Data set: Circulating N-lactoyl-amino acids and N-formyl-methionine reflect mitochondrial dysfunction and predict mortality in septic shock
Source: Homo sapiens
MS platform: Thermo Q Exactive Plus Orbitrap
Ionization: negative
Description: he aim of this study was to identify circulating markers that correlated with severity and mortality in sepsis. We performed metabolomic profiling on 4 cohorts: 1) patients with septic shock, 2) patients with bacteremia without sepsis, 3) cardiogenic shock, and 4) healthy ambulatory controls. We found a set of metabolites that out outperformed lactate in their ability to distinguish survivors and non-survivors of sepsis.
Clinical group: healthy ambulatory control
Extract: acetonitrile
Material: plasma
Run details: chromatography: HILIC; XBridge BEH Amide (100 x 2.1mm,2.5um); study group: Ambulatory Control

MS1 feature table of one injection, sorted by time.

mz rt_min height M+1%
112.999 3.73 7.1e5 11
188.093 3.73 7.0e5 -
131.035 3.73 6.7e5 -
158.082 3.73 6.2e5 -
255.088 3.73 5.8e5 -
145.051 3.73 4.9e5 -
126.031 3.73 4.7e5 -
196.029 3.73 4.3e5 -
119.045 3.73 4.3e5 -
367.034 3.73 3.9e5 -
187.098 3.73 3.1e5 -
255.160 3.73 3.0e5 -
130.051 3.73 2.9e5 -
222.077 3.73 2.9e5 -
143.035 3.73 2.8e5 -
217.035 3.73 2.6e5 -
108.030 3.73 2.6e5 -
208.062 3.73 2.0e5 -
112.015 3.73 1.9e5 -
157.062 3.73 1.2e5 -
249.088 3.73 1.2e5 -
157.051 3.73 9.3e4 -
291.210 3.73 9.1e4 -
138.020 3.73 6.6e4 -
133.061 3.73 5.2e4 -
152.035 3.73 4.5e4 -
94.981 3.75 9.5e5 -
105.053 3.75 9.3e5 -
167.108 3.75 8.2e5 -
147.066 3.75 8.2e5 -
79.957 3.75 6.9e5 -
273.008 3.75 6.7e5 -
129.036 3.75 6.6e5 -
145.014 3.75 6.1e5 -
159.030 3.75 5.9e5 -
93.997 3.75 5.6e5 -
211.098 3.75 4.9e5 -
103.043 3.75 4.6e5 -
225.077 3.75 4.6e5 -
103.044 3.75 4.2e5 -
85.030 3.75 4.2e5 -
144.030 3.75 3.9e5 -
234.081 3.75 3.5e5 -
125.991 3.75 3.3e5 -
152.002 3.75 3.2e5 -
251.021 3.75 3.1e5 -
224.057 3.75 3.0e5 -
279.233 3.75 3.0e5 -
189.004 3.75 2.9e5 -
213.058 3.75 2.9e5 -
139.017 3.75 2.7e5 -
186.114 3.75 2.6e5 -
231.992 3.75 2.4e5 -
182.950 3.75 2.4e5 -
253.083 3.75 2.4e5 -
99.046 3.75 2.4e5 -
112.040 3.75 2.1e5 -
103.035 3.75 1.5e5 -
271.049 3.75 1.5e5 -
202.109 3.75 1.5e5 -
157.087 3.75 1.5e5 -
159.103 3.75 1.3e5 -
172.062 3.75 1.2e5 -
123.056 3.75 1.2e5 -
263.022 3.75 1.2e5 -
493.245 3.75 1.0e5 -
254.040 3.75 1.0e5 -
135.031 3.75 9.5e4 -
282.252 3.75 8.3e4 -
327.072 3.75 7.9e4 -
297.243 3.75 7.6e4 -
199.098 3.75 6.9e4 -
126.020 3.75 6.4e4 -
357.083 3.75 6.0e4 -
158.046 3.77 8.6e5 -
128.047 3.77 7.6e5 -
115.040 3.77 5.8e5 -
180.034 3.77 5.4e5 -
305.055 3.77 4.8e5 -
74.025 3.77 4.8e5 -
283.264 3.77 4.4e5 21
629.118 3.77 4.0e5 33
195.033 3.77 3.9e5 -
249.061 3.77 2.5e5 -
164.023 3.77 1.9e5 -
139.051 3.77 1.6e5 -
143.071 3.77 1.4e5 -
250.024 3.77 1.4e5 -
284.991 3.77 1.3e5 -
155.046 3.77 1.3e5 -
190.018 3.77 1.2e5 -
84.009 3.77 1.2e5 -
257.151 3.77 1.1e5 -
254.104 3.77 1.0e5 -
171.103 3.77 9.2e4 -
227.202 3.77 7.7e4 -
123.020 3.77 7.3e4 -
116.072 3.77 5.2e4 -
169.087 3.77 4.7e4 -
139.007 3.79 5.7e5 -
230.023 3.79 5.5e5 -
262.014 3.79 5.3e5 22
253.145 3.79 4.5e5 -
278.027 3.79 3.2e5 -
150.056 3.79 3.0e5 -
113.024 3.79 2.7e5 -
232.029 3.79 2.6e5 -
464.302 3.79 2.4e5 -
232.020 3.79 1.9e5 -
328.998 3.79 1.8e5 -
243.160 3.79 1.7e5 -
337.058 3.79 1.4e5 -
136.863 3.79 1.2e5 -
287.090 3.79 1.2e5 -
122.025 3.79 9.1e4 -
143.131 3.79 9.0e4 -
278.938 3.79 8.9e4 -
110.036 3.79 8.3e4 -
327.163 3.79 8.1e4 -
253.218 3.79 6.8e4 -
267.035 3.79 5.4e4 -
217.108 3.81 6.8e5 10
232.976 3.81 5.2e5 -
381.132 3.81 5.1e5 23
130.087 3.81 1.7e5 -
137.024 3.81 1.7e5 -
259.013 3.81 1.4e5 -
325.165 3.81 1.3e5 -
206.017 3.81 1.3e5 -
88.041 3.81 1.2e5 -
235.106 3.81 1.1e5 -
137.987 3.81 1.1e5 -
289.189 3.81 9.0e4 -
248.064 3.81 8.8e4 -
187.120 3.81 7.5e4 -
314.906 3.81 7.4e4 -
336.062 3.81 5.7e4 -
136.052 3.81 5.7e4 -
207.014 3.83 6.2e5 -
236.103 3.83 4.3e5 -
157.027 3.83 3.7e5 -
163.007 3.83 3.2e5 -
251.095 3.83 3.2e5 -
229.048 3.83 2.9e5 -
226.024 3.83 2.7e5 -
147.047 3.83 2.6e5 -
232.087 3.83 2.6e5 -
355.068 3.83 2.3e5 -
144.103 3.83 2.1e5 -
187.061 3.83 1.9e5 -
204.088 3.83 1.8e5 -
242.044 3.83 1.6e5 -
231.045 3.83 1.3e5 -
159.024 3.83 1.2e5 -
197.046 3.83 1.2e5 -
354.072 3.83 9.4e4 -
114.935 3.83 8.6e4 -
184.098 3.83 7.4e4 -
302.035 3.83 6.7e4 -
146.051 3.83 6.4e4 -
92.931 3.83 5.9e4 -
112.896 3.83 5.3e4 -
208.935 3.85 5.7e5 -
181.072 3.85 4.9e5 -
213.017 3.85 3.2e5 -
100.023 3.85 3.0e5 -
289.003 3.85 2.9e5 -
262.039 3.85 2.8e5 -
210.932 3.85 2.5e5 -
303.002 3.85 2.3e5 -
214.997 3.85 2.0e5 -
144.012 3.85 1.8e5 -
110.025 3.85 1.8e5 -
229.119 3.85 1.7e5 -
219.037 3.85 1.7e5 -
253.093 3.85 1.4e5 -
261.001 3.85 1.2e5 -
125.900 3.85 1.0e5 -
160.868 3.85 8.8e4 -
233.155 3.85 8.4e4 -
216.993 3.85 7.9e4 -
170.829 3.85 6.9e4 -
313.048 3.85 6.9e4 -
269.031 3.85 6.7e4 -
199.170 3.85 6.6e4 -
221.035 3.85 6.5e4 -
442.142 3.85 6.0e4 -
196.986 3.85 4.6e4 -
127.897 3.85 4.3e4 -
116.929 3.87 9.4e5 -
194.906 3.87 8.0e5 -
191.083 3.87 7.4e5 -
135.895 3.87 7.3e5 7
298.043 3.87 6.5e5 -
315.042 3.87 6.2e5 10
160.936 3.87 6.1e5 -
303.050 3.87 5.8e5 -
168.832 3.87 5.6e5 -
132.900 3.87 3.4e5 -
220.971 3.87 3.4e5 -
121.051 3.87 3.3e5 -
267.124 3.87 3.0e5 -
193.035 3.87 2.9e5 -
174.964 3.87 2.8e5 -
265.083 3.87 2.3e5 -
175.025 3.87 1.9e5 -
305.047 3.87 1.9e5 -
159.845 3.87 1.7e5 -
161.842 3.87 1.7e5 -
159.939 3.87 1.6e5 -
238.913 3.87 1.6e5 -
222.968 3.87 1.6e5 -
195.906 3.87 1.5e5 -
343.995 3.87 1.4e5 -
176.961 3.87 1.3e5 -
117.929 3.87 1.2e5 -
158.871 3.87 1.1e5 -
332.077 3.87 1.1e5 -
253.942 3.87 9.8e4 -
165.838 3.87 8.8e4 -
173.968 3.87 8.4e4 -
174.077 3.87 8.1e4 -
273.092 3.87 7.2e4 -
177.040 3.87 6.4e4 -
173.057 3.87 5.3e4 -
279.039 3.87 4.5e4 -
154.062 3.87 4.0e4 -
269.067 3.89 8.7e5 -
201.027 3.89 6.0e5 -
158.021 3.89 3.9e5 -
115.015 3.89 3.9e5 -
148.991 3.89 3.3e5 -
511.291 3.89 3.3e5 -
294.993 3.89 3.2e5 -
308.078 3.89 3.1e5 -
276.978 3.89 2.8e5 -
225.113 3.89 2.1e5 -
269.051 3.89 2.1e5 -
355.104 3.89 1.5e5 -
186.077 3.89 1.4e5 -
278.975 3.89 1.2e5 -
239.129 3.89 1.2e5 -
251.945 3.89 1.1e5 -
371.105 3.89 1.1e5 -
77.007 3.89 9.3e4 -
293.997 3.89 8.8e4 -
128.999 3.89 8.5e4 -
275.982 3.89 8.0e4 -
163.840 3.89 7.3e4 -
140.913 3.89 7.2e4 -
142.087 3.89 6.5e4 -
476.183 3.89 5.8e4 -
275.036 3.89 5.7e4 -
237.003 3.89 5.0e4 -
171.139 3.89 4.9e4 -
337.041 3.89 4.4e4 -
82.954 3.91 9.5e5 -
152.884 3.91 8.8e5 -
87.045 3.91 8.1e5 -
150.887 3.91 7.7e5 -
210.842 3.91 5.9e5 -
270.798 3.91 5.6e5 -
241.145 3.91 5.5e5 -
196.038 3.91 5.2e5 -
266.804 3.91 5.0e5 -
251.129 3.91 4.5e5 15
98.967 3.91 4.1e5 -
208.845 3.91 4.1e5 -
84.951 3.91 3.2e5 -
212.839 3.91 3.0e5 -
154.881 3.91 2.8e5 -
227.129 3.91 2.7e5 -
284.775 3.91 2.4e5 -
213.052 3.91 2.4e5 -
328.757 3.91 2.1e5 -
272.795 3.91 1.8e5 -
286.772 3.91 1.8e5 -
332.916 3.91 1.7e5 -
173.004 3.91 1.6e5 -
324.763 3.91 1.4e5 -
282.778 3.91 1.3e5 -
226.816 3.91 1.1e5 -
342.734 3.91 1.1e5 -
386.715 3.91 1.1e5 -
173.046 3.91 1.0e5 -
179.038 3.91 9.6e4 -
384.718 3.91 9.3e4 -
224.819 3.91 8.7e4 -
153.869 3.91 8.5e4 -
344.731 3.91 8.5e4 -
166.861 3.91 8.1e4 -
168.858 3.91 7.7e4 -
261.088 3.91 7.7e4 -
288.769 3.91 6.9e4 -
214.837 3.91 6.8e4 -
233.103 3.91 6.5e4 -
173.829 3.91 6.2e4 -
400.692 3.91 6.0e4 -
388.713 3.91 5.8e4 -
142.910 3.91 5.5e4 -
228.813 3.91 4.9e4 -
135.971 3.91 4.3e4 -
268.801 3.93 8.2e5 -
226.060 3.93 6.5e5 -
169.834 3.93 4.5e5 -
167.837 3.93 4.0e5 -
197.808 3.93 3.6e5 -
330.919 3.93 3.4e5 -
325.081 3.93 3.3e5 -
326.760 3.93 2.6e5 -
171.832 3.93 2.5e5 -
359.135 3.93 2.4e5 -
229.144 3.93 2.2e5 -
401.182 3.93 1.6e5 -
330.754 3.93 9.4e4 -
444.674 3.93 6.7e4 -
155.866 3.93 5.0e4 -
321.064 3.93 4.9e4 -
236.971 3.93 4.8e4 -
382.721 3.93 4.3e4 -
127.040 3.93 4.2e4 -
211.047 3.95 5.7e5 -
195.811 3.95 2.7e5 -
99.009 3.95 1.6e5 -
199.805 3.95 1.6e5 -
566.334 3.95 8.6e4 -
184.062 3.95 8.3e4 -
170.057 3.95 7.8e4 -
83.050 3.95 6.9e4 -
156.001 3.95 3.7e4 -
160.062 3.97 4.3e5 -
143.035 3.97 3.2e5 -
98.949 3.97 2.2e5 -
100.049 3.97 1.3e5 -
291.018 3.97 1.1e5 -
181.123 3.97 9.4e4 -
248.979 3.97 5.5e4 -
236.057 3.97 5.4e4 -
156.967 3.97 4.5e4 -
131.071 3.99 2.9e5 -
84.029 3.99 3.8e4 -
230.997 4.02 6.0e5 -
127.001 4.02 9.0e4 -
106.041 4.02 7.6e4 -
74.962 4.02 7.6e4 -
116.934 4.02 7.5e4 -
397.127 4.02 7.0e4 -
132.921 4.02 5.7e4 -
134.918 4.02 4.3e4 -
236.953 4.02 4.1e4 -
209.013 4.04 5.2e5 -
124.002 4.04 2.1e5 -
119.017 4.04 1.6e5 -
114.936 4.04 1.5e5 -
234.976 4.04 1.2e5 -
187.073 4.04 1.1e5 -
121.944 4.04 1.1e5 -
513.270 4.04 8.7e4 -
436.914 4.04 8.7e4 -
125.900 4.04 8.5e4 -
206.950 4.04 5.4e4 -
167.932 4.04 5.1e4 -
181.009 4.04 4.6e4 -
153.031 4.04 3.9e4 -
155.010 4.06 9.4e5 7
111.020 4.06 9.3e5 -
443.156 4.06 7.3e5 20
239.059 4.06 6.2e5 -
116.051 4.06 4.7e5 -
319.000 4.06 4.6e5 -
285.086 4.06 4.2e5 -
243.018 4.06 4.1e5 -
227.104 4.06 3.5e5 -
320.997 4.06 3.2e5 -
182.032 4.06 2.1e5 -
241.056 4.06 2.1e5 -
378.956 4.06 1.7e5 -
376.959 4.06 1.7e5 -
215.067 4.06 1.6e5 -
465.138 4.06 1.6e5 -
308.078 4.06 1.4e5 -
225.077 4.06 1.4e5 -
142.066 4.06 1.3e5 -
539.250 4.06 1.3e5 -
547.069 4.06 1.2e5 -
334.974 4.06 8.6e4 -
357.119 4.06 5.9e4 -
137.024 4.08 8.7e5 -
147.030 4.08 6.1e5 -
487.113 4.08 4.9e5 21
429.154 4.08 4.5e5 -
277.015 4.08 2.4e5 -
204.080 4.08 1.7e5 -
93.035 4.08 1.5e5 -
238.055 4.08 1.3e5 -
288.060 4.08 1.2e5 -
149.046 4.08 1.0e5 -
260.082 4.09 8.0e5 -
288.986 4.09 7.2e5 -
277.074 4.09 5.2e5 -
